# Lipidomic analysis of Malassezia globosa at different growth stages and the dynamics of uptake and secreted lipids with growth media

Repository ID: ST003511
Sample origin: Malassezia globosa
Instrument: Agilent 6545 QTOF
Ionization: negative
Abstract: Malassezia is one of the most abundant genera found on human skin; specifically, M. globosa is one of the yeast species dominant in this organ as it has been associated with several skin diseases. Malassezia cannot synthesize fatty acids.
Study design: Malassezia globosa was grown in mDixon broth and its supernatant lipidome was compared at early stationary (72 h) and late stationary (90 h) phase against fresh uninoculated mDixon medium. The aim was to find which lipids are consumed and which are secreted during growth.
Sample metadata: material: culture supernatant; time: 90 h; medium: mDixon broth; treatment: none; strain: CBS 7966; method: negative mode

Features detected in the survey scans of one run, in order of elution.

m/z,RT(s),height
415.321,115,1.1e3
448.315,116,1.0e3
982.990,116,2.0e3
176.020,116,1.0e3
146.965,117,1.1e3
116.025,118,1.7e3
269.213,119,1.0e3
163.908,119,9.7e2
542.298,120,1.8e3
472.273,120,1.2e3
851.570,121,2.0e3
294.183,121,1.2e3
381.234,121,2.5e3
850.573,121,1.6e3
841.619,121,1.4e3
854.581,121,1.2e3
239.098,121,9.7e2
732.498,121,2.6e3
477.286,121,2.2e3
1253.865,121,2.2e3
826.591,121,2.1e3
713.520,121,2.0e3
491.183,121,2.0e3
462.292,121,2.0e3
313.167,121,1.7e3
549.301,121,1.7e3
532.297,121,1.7e3
425.259,121,1.5e3
341.202,121,1.5e3
792.569,121,1.5e3
879.580,121,1.4e3
266.152,121,1.2e3
1255.867,121,1.1e3
705.535,121,1.1e3
405.278,121,1.0e3
1235.808,121,9.8e2
480.303,122,2.7e3
533.294,122,2.4e3
852.569,122,2.3e3
511.293,122,1.9e3
